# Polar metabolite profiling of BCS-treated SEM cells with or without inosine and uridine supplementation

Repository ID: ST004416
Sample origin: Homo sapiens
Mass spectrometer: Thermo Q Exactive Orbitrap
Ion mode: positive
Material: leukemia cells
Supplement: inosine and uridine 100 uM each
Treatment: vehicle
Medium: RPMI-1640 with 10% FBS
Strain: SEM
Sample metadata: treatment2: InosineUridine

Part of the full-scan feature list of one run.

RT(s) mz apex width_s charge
22 191.164 6.6e4 80 -
22 682.421 6.1e4 47 -
22 237.169 5.9e4 11 -
22 396.915 5.8e4 28 -
22 227.175 5.0e4 7 -
22 155.045 4.9e4 22 -
24 184.112 9.3e4 18 -
24 268.087 6.3e4 14 -
25 156.081 1.9e5 20 -
25 680.433 7.5e4 73 -
26 331.340 5.9e4 22 -
26 358.201 5.5e4 17 -
27 145.076 2.3e5 20 -
27 85.076 1.8e5 11 -
27 440.943 5.6e4 7 -
27 146.165 4.6e4 35 -
28 274.274 8.5e5 25 1
28 246.242 3.4e5 23 1
28 218.211 2.3e5 25 -
28 437.373 5.2e4 79 -
28 235.169 4.6e4 11 -
28 210.157 4.5e4 10 -
31 330.336 2.0e5 44 -
31 359.371 1.2e5 47 -
31 138.055 7.1e4 90 -
31 261.121 7.1e4 92 -
31 377.325 6.1e4 89 -
31 648.404 5.9e4 20 -
32 338.320 5.4e4 12 -
32 651.471 5.1e4 85 -
32 244.933 4.8e4 23 -
32 438.221 4.7e4 19 -
32 400.887 4.6e4 13 -
33 322.910 5.4e4 34 -
33 194.154 5.3e4 26 -
34 647.502 1.3e5 92 -
34 101.060 7.1e4 88 -
34 395.995 6.2e4 17 -
34 403.232 5.9e4 24 -
34 123.117 4.8e4 8 -
34 796.540 4.7e4 17 -
36 258.206 6.3e4 78 -
36 184.073 5.7e4 62 -
36 249.185 4.9e4 8 -
37 128.034 5.7e4 36 -
37 392.313 4.8e4 12 -
38 621.494 4.9e4 28 -
38 165.127 4.5e4 18 -
39 263.081 1.8e5 41 -
39 123.040 7.5e4 90 -
39 115.075 7.1e4 83 -
39 434.311 6.3e4 17 -
39 648.506 4.9e4 11 -
39 277.179 4.8e4 37 -
40 619.525 6.5e4 82 -
40 243.206 5.1e4 10 -
40 257.222 4.4e4 8 -
42 164.067 5.3e4 54 -
43 358.367 4.4e5 76 -
43 72.050 3.9e5 102 -
43 173.201 5.6e4 29 -
43 81.070 5.0e4 41 -
43 133.079 4.9e4 20 -
43 194.162 4.6e4 29 -
43 162.091 4.4e4 18 -
44 213.148 5.1e4 10 -
44 343.153 5.1e4 18 -
45 85.076 2.7e5 8 -
45 647.401 9.6e4 30 -
45 141.091 7.0e4 85 -
45 686.437 6.3e4 55 -
45 319.284 5.2e4 34 -
45 445.335 4.5e4 12 -
45 188.176 4.5e4 18 -
46 71.939 8.8e5 10 -
46 72.162 9.1e4 98 -
46 844.434 5.4e4 32 -
46 483.408 4.9e4 25 -
48 648.518 6.6e4 95 -
49 619.441 7.8e4 90 -
50 158.118 7.4e4 88 -
50 249.185 4.6e4 14 -
51 215.183 5.7e4 31 -
51 172.097 5.0e4 20 -
52 403.232 5.7e4 10 -
52 179.143 5.6e4 44 -
52 172.116 5.4e4 72 -
52 434.311 5.3e4 54 -
52 225.148 5.3e4 19 -
52 228.187 5.2e4 10 -
54 169.086 7.2e4 90 -
54 658.508 5.7e4 24 -
54 144.928 4.7e4 7 -
54 312.326 4.5e4 11 -
55 227.175 5.4e4 11 -
56 124.039 7.7e4 94 -
56 152.071 7.0e4 88 -
57 123.117 6.0e4 48 -
57 245.138 4.6e4 25 -
57 171.102 4.6e4 13 -
57 224.164 4.5e4 28 -
58 122.071 6.2e4 20 -
58 197.117 4.9e4 42 -
58 254.121 4.4e4 41 -
60 98.071 2.5e5 7 -
60 119.082 8.2e4 11 -
60 565.567 7.1e4 82 -
60 151.112 5.7e4 67 -
60 155.045 5.4e4 16 -
60 284.082 5.0e4 19 -
60 413.022 4.9e4 16 -
62 85.076 4.9e5 7 -
62 374.362 5.3e4 24 -
62 445.335 4.9e4 17 -
63 372.347 6.8e4 53 -
63 293.195 6.6e4 52 -
63 376.318 6.0e4 16 -
64 71.939 8.0e5 38 -
64 200.201 5.0e4 25 -
64 395.995 5.0e4 17 -
64 579.534 4.6e4 17 -
64 682.422 4.6e4 18 -
64 386.326 4.4e4 25 -
66 200.184 7.6e4 96 -
66 228.159 5.0e4 7 -
66 398.178 4.9e4 12 -
66 752.557 4.6e4 11 -
69 326.253 6.0e4 73 -
70 193.122 5.6e4 20 -
70 416.264 4.6e4 36 -
70 170.081 4.6e4 46 -
72 278.247 2.4e5 56 -
72 328.295 9.1e4 48 -
73 796.540 6.5e4 47 -
73 133.079 5.5e4 49 -
74 237.170 8.8e4 73 -
74 440.943 5.8e4 53 -
74 343.154 4.6e4 17 -
75 81.045 9.1e4 89 -
75 138.066 5.9e4 35 -
76 163.133 8.8e4 97 -
76 193.144 7.4e4 76 -
76 147.117 5.4e4 23 -
76 222.112 4.8e4 26 -
76 328.175 4.7e4 18 -
76 215.128 4.7e4 10 -
76 279.251 4.6e4 29 -
78 267.195 7.5e4 69 -
78 179.107 5.4e4 29 -
78 354.248 5.3e4 49 -
79 489.361 6.0e4 84 -
79 709.490 5.2e4 28 -
79 294.206 4.6e4 22 -
80 241.154 7.1e4 98 -
81 200.128 6.8e4 82 -
81 239.128 6.3e4 79 -
81 403.232 6.3e4 46 -
81 211.133 6.1e4 81 -
81 283.190 5.2e4 29 -
81 71.086 5.2e4 13 -
81 245.138 4.6e4 7 -
81 273.253 4.4e4 7 -
82 126.066 6.7e4 10 -
82 356.167 6.4e4 37 -
82 156.077 6.2e4 29 -
82 564.359 5.6e4 22 -
82 212.201 4.9e4 13 -
82 295.226 4.5e4 14 -
84 98.071 1.6e5 5 -
84 476.306 1.3e5 24 -
84 158.081 5.6e4 26 -
84 162.091 5.1e4 36 -
85 188.128 8.1e4 66 -
85 258.170 5.6e4 52 -
85 294.227 5.2e4 25 -
85 173.201 4.4e4 22 -
86 260.185 5.9e4 73 -
86 752.404 5.8e4 25 -
86 252.158 5.0e4 16 -
86 415.211 4.9e4 12 -
87 432.280 1.4e5 59 -
87 229.143 5.3e4 19 -
87 215.183 4.8e4 20 -
88 142.086 7.8e4 95 -
88 254.084 7.4e4 71 -
88 139.112 6.0e4 71 -
88 144.138 5.9e4 25 -
88 439.381 4.9e4 32 -
90 520.333 9.3e4 63 -
90 112.076 6.3e4 76 -
90 152.107 5.6e4 23 -
90 386.326 4.9e4 5 -
91 388.254 2.0e5 51 -
91 428.384 5.4e4 19 -
91 114.055 4.8e4 20 -
91 277.179 4.5e4 22 -
92 344.227 1.7e5 59 -
92 283.175 1.1e5 62 -
92 343.295 7.2e4 91 -
92 216.159 6.7e4 94 -
